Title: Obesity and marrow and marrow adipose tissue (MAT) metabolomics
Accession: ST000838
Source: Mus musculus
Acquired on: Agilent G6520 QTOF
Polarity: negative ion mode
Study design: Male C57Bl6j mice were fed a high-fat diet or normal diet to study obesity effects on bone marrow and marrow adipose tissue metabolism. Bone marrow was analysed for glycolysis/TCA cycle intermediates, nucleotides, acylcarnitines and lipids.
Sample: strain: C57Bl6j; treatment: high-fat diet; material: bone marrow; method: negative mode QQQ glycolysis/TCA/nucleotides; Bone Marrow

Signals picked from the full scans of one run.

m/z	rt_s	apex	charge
1024.266	423	3.2e3	1
590.572	423	3.1e3	-
675.514	423	3.0e3	-
908.349	423	2.7e3	-
1034.252	423	2.6e3	-
739.464	423	2.5e3	-
1142.185	423	2.4e3	-
1175.174	423	2.0e3	1
1036.248	423	1.8e3	-
849.392	423	1.4e3	-
705.494	423	1.2e3	-
767.448	424	4.5e3	-
826.404	424	4.0e3	-
797.424	424	3.9e3	-
1001.284	424	3.4e3	1
508.626	424	2.4e3	-
886.361	424	2.2e3	-
769.444	424	2.0e3	1
1086.885	424	1.7e3	-
707.489	424	1.6e3	-
1088.880	424	1.6e3	-
450.667	424	1.5e3	-
820.406	424	1.2e3	-
1069.566	424	1.1e3	-
735.471	425	4.5e3	-
212.840	425	4.2e3	-
851.389	425	3.8e3	-
646.534	425	3.4e3	-
96.923	425	3.2e3	-
1144.183	426	5.0e3	-
764.450	426	4.8e3	-
914.341	426	4.6e3	-
913.343	426	3.7e3	-
1116.202	426	3.5e3	-
821.413	426	2.9e3	-
997.289	426	2.7e3	-
996.288	426	2.0e3	-
1084.886	426	1.3e3	-
556.600	427	4.8e3	-
1114.205	427	2.3e3	-
858.377	427	2.2e3	-
1177.177	427	1.7e3	-
332.752	427	1.5e3	-
1089.547	427	1.4e3	-
937.334	427	1.2e3	-
1127.530	427	1.1e3	-
768.445	428	3.3e3	-
672.518	428	1.2e3	-
1082.229	428	1.1e3	-
1145.517	428	1.1e3	-
737.468	429	4.7e3	-
621.549	429	3.2e3	-
1106.871	429	1.7e3	-
820.413	429	1.5e3	-
1067.569	429	1.4e3	-
1105.543	429	1.2e3	-
793.430	430	5.1e3	-
857.381	430	1.8e3	-
865.488	430	1.6e3	-
1178.168	430	1.3e3	-
74.025	431	2.7e3	-
1115.231	431	2.4e3	-
161.995	431	2.2e3	-
652.526	431	1.9e3	-
1003.280	431	1.8e3	-
1107.540	431	1.5e3	-
890.502	431	1.3e3	-
1126.861	431	1.3e3	-
1027.265	432	3.3e3	-
309.176	432	2.0e3	-
520.270	433	1.3e3	-
214.837	434	1.3e3	-
1119.237	435	2.2e3	-
496.271	435	1.5e3	-
568.582	435	1.4e3	-
588.578	435	1.3e3	-
189.029	438	2.9e3	-
664.072	439	1.4e3	-
1072.793	439	1.4e3	-
270.976	440	1.2e3	-
1117.243	441	2.4e3	-
1004.284	441	1.3e3	-
1173.174	442	1.6e3	-
879.464	444	2.4e3	-
651.625	444	2.4e3	-
707.592	444	1.9e3	-
293.179	444	1.4e3	-
769.536	444	1.4e3	-
1044.806	444	1.2e3	-
155.064	446	2.2e3	-
132.047	447	2.3e3	-
1054.248	447	1.2e3	-
827.404	448	2.5e3	-
1174.167	448	1.7e3	-
302.046	448	1.4e3	-
975.298	448	1.1e3	-
885.361	449	2.6e3	-
739.466	449	2.4e3	-
707.584	451	2.0e3	-
653.623	451	1.2e3	-
114.021	452	3.1e3	-
1119.230	452	1.6e3	-
588.573	453	1.5e3	-
1177.169	454	1.3e3	-
1003.293	458	1.2e3	-
113.036	459	5.0e3	-
267.076	459	3.6e3	-
279.043	459	2.8e3	-
309.177	459	2.5e3	-
187.045	459	2.4e3	-
707.591	459	2.1e3	-
297.886	459	1.6e3	-
767.542	459	1.6e3	-
413.802	459	1.3e3	-
653.627	459	1.2e3	-
232.928	459	1.2e3	-
261.059	462	1.7e3	-
886.357	462	1.3e3	-
1107.550	462	1.1e3	-
383.118	463	1.8e3	-
198.956	463	1.1e3	-
236.079	464	1.3e3	-
232.926	464	1.2e3	-
172.959	465	1.4e3	-
1055.244	465	1.2e3	-
886.367	466	1.7e3	-
208.934	466	1.5e3	-
307.116	466	1.3e3	-
173.101	467	3.5e3	-
249.036	467	2.6e3	-
588.577	467	1.2e3	-
301.045	468	2.9e3	-
251.105	468	1.3e3	-
221.093	468	1.2e3	-
1120.193	468	1.1e3	-
187.108	469	4.2e3	-
278.117	469	3.6e3	-
270.978	469	2.8e3	-
244.132	469	2.3e3	-
887.459	469	1.5e3	-
258.145	469	1.3e3	-
377.015	469	1.3e3	-
269.980	469	1.2e3	-
838.403	470	4.2e3	1
221.014	470	4.0e3	-
350.111	470	3.4e3	-
217.119	470	3.3e3	-
214.048	470	3.1e3	-
146.048	470	2.5e3	-
468.107	470	2.2e3	-
203.100	470	1.9e3	-
267.147	470	1.5e3	-
489.121	470	1.1e3	-
212.022	471	3.3e3	-
160.063	471	3.2e3	-
276.065	471	1.9e3	-
115.022	471	1.4e3	-
88.041	471	1.1e3	-
185.014	472	4.4e3	-
148.981	472	4.2e3	-
250.836	472	3.5e3	-
201.042	472	2.7e3	-
129.029	472	2.5e3	-
89.025	472	2.0e3	-
316.809	472	1.8e3	-
119.035	472	1.5e3	-
174.021	472	1.5e3	-
314.811	472	1.4e3	-
462.260	472	1.4e3	-
116.036	472	1.3e3	-
137.036	472	1.3e3	-
171.029	473	5.0e3	-
302.054	473	4.2e3	1
256.853	473	3.7e3	-
258.849	473	3.2e3	-
462.765	473	2.4e3	-
193.011	473	2.3e3	-
111.011	473	1.5e3	-
250.972	473	1.3e3	-
260.848	473	1.1e3	-
461.251	474	1.7e3	-
526.744	474	1.6e3	-
298.843	474	1.3e3	-
296.846	474	1.2e3	-
152.997	475	4.1e3	-
176.045	475	1.5e3	-
161.996	475	1.1e3	-
185.997	476	2.6e3	-
282.894	476	2.0e3	-
150.019	476	2.0e3	-
418.070	476	1.6e3	-
412.822	476	1.5e3	-
510.776	476	1.4e3	-
614.743	476	1.4e3	-
362.899	477	2.7e3	-
187.108	477	1.4e3	-
740.679	477	1.4e3	-
508.779	477	1.3e3	-
616.742	477	1.2e3	-
402.810	478	1.5e3	-
296.928	478	1.5e3	-
848.631	478	1.1e3	-
114.056	478	1.1e3	-
470.860	479	1.7e3	-
518.782	479	1.6e3	-
682.712	479	1.5e3	-
460.836	479	1.5e3	-
846.633	479	1.5e3	-
526.905	479	1.4e3	-
378.930	479	1.1e3	-
214.050	480	3.5e3	-
730.706	480	1.9e3	-
574.748	480	1.9e3	-
240.884	480	1.6e3	-
322.970	480	1.5e3	-
886.646	480	1.5e3	-
248.896	480	1.4e3	-
828.667	480	1.4e3	-
944.616	480	1.4e3	-
1192.566	480	1.3e3	-
904.611	480	1.2e3	-
486.887	480	1.2e3	-
402.976	481	2.5e3	-
604.785	481	1.8e3	-
624.754	481	1.4e3	-
826.696	481	1.2e3	-
329.986	481	1.2e3	-
948.633	481	1.2e3	-
508.940	482	3.6e3	-
834.688	482	2.5e3	-
532.893	482	1.9e3	-
508.855	482	1.6e3	-
812.702	482	1.4e3	-
1128.575	482	1.4e3	-
999.600	482	1.3e3	-
346.851	482	1.2e3	-
227.203	482	1.1e3	-
998.619	483	1.8e3	-
484.974	483	1.5e3	-
440.866	483	1.4e3	-
1086.613	483	1.4e3	-
896.643	483	1.3e3	-
1025.589	483	1.1e3	-
1008.581	483	1.1e3	-
850.714	483	1.1e3	-
426.936	484	4.6e3	-
320.973	484	4.0e3	-
486.891	484	1.3e3	-
866.656	484	1.2e3	-
1047.609	484	1.2e3	-
990.628	484	1.2e3	-
460.829	484	1.2e3	-
446.818	484	1.1e3	-
338.938	484	1.1e3	-
836.671	485	2.0e3	-
934.630	485	1.5e3	-
444.984	485	1.5e3	-
552.947	485	1.2e3	-
322.886	485	1.2e3	-
265.150	486	4.5e3	-
309.177	486	1.9e3	-
444.902	486	1.7e3	-
364.895	486	1.6e3	-
680.863	486	1.4e3	-
598.855	487	2.1e3	-
484.895	487	1.8e3	-
1104.577	487	1.6e3	-
786.699	487	1.5e3	-
590.922	487	1.5e3	-
982.625	487	1.4e3	-
576.906	487	1.1e3	-
1034.575	487	1.1e3	-
1026.602	487	1.1e3	-
532.901	488	2.8e3	-
870.654	488	1.6e3	1
770.719	488	1.5e3	-
1156.536	488	1.4e3	-
566.787	488	1.2e3	-
534.897	488	1.2e3	-
900.661	488	1.1e3	-
886.665	488	1.1e3	-
574.993	489	3.3e3	-
224.936	489	2.1e3	-
1162.553	489	1.2e3	-
729.722	489	1.2e3	-
786.835	489	1.1e3	-
1036.624	489	1.1e3	-
808.676	489	1.1e3	-
1156.557	490	1.5e3	-
452.893	490	1.4e3	-
916.675	490	1.2e3	-
1108.561	490	1.2e3	-
1114.561	490	1.2e3	-
950.627	490	1.1e3	-
446.898	490	1.1e3	-
238.969	490	1.1e3	-
1101.577	490	1.1e3	-
919.634	490	1.1e3	1
817.667	490	1.1e3	-
947.612	490	1.1e3	-
362.982	491	2.5e3	-
662.904	491	1.5e3	-
890.647	491	1.5e3	-
812.694	491	1.4e3	-
470.856	491	1.4e3	-
1158.548	491	1.3e3	-
1023.623	491	1.3e3	-
992.621	491	1.1e3	-
534.818	491	1.1e3	-
574.909	492	2.9e3	-
622.913	492	2.2e3	-
622.828	492	1.9e3	-
1022.640	492	1.5e3	-
908.680	492	1.1e3	-
734.799	492	1.1e3	-
1078.568	492	1.1e3	-
468.946	493	3.9e3	-
284.269	493	2.4e3	-
776.737	493	2.0e3	-
942.643	493	2.0e3	-
1188.537	493	1.6e3	-
704.807	493	1.4e3	-
1160.551	493	1.3e3	-
971.624	493	1.3e3	-
551.028	493	1.3e3	-
172.959	493	1.3e3	-
988.664	493	1.3e3	-
1050.596	493	1.3e3	-
944.630	493	1.2e3	-
759.689	493	1.2e3	-
968.633	493	1.2e3	-
848.655	493	1.1e3	-
542.832	493	1.1e3	-
532.984	494	4.8e3	-
728.729	494	2.5e3	-
469.027	494	2.3e3	-
198.974	494	1.7e3	-
680.869	494	1.6e3	-
638.946	494	1.5e3	-
484.977	494	1.5e3	-
247.986	494	1.5e3	-
870.662	494	1.4e3	-
936.642	494	1.4e3	-
976.634	494	1.2e3	-
404.888	494	1.2e3	-
451.985	494	1.2e3	-
975.612	494	1.1e3	-
509.021	495	2.4e3	-
388.941	495	2.3e3	-
280.978	495	2.2e3	-
346.931	495	2.1e3	-
510.936	495	1.7e3	-
952.613	495	1.7e3	-
656.872	495	1.5e3	-
828.681	495	1.5e3	-
954.624	495	1.2e3	-
895.647	495	1.2e3	-
974.629	495	1.1e3	-
427.019	496	4.7e3	-
263.015	496	4.7e3	-
450.897	496	3.6e3	-
580.904	496	1.8e3	-
646.874	496	1.7e3	-
112.052	496	1.4e3	-
452.890	496	1.4e3	-
826.710	496	1.4e3	-
720.729	496	1.4e3	-
728.875	496	1.3e3	-
282.254	496	1.3e3	-
943.632	496	1.3e3	-
494.825	496	1.3e3	-
908.692	496	1.2e3	-
680.951	496	1.2e3	-
1126.578	496	1.2e3	-
1128.598	496	1.1e3	-
556.944	497	3.0e3	-
550.949	497	2.3e3	-
494.906	497	1.7e3	-
470.943	497	1.5e3	-
1053.590	497	1.4e3	1
598.854	498	2.5e3	-
860.690	498	1.6e3	-
946.681	498	1.4e3	-
984.639	498	1.3e3	-
704.913	498	1.3e3	-
1155.566	498	1.2e3	-
1014.632	498	1.2e3	-
412.901	499	2.0e3	-
1052.604	499	1.5e3	-
686.868	499	1.5e3	-
1194.551	499	1.4e3	-
802.713	499	1.4e3	-
682.739	499	1.3e3	-
1101.583	499	1.2e3	-
1084.589	499	1.2e3	-
329.989	500	1.6e3	-
865.666	500	1.4e3	-
227.202	500	1.1e3	-
492.908	501	4.5e3	-
998.614	501	2.4e3	-
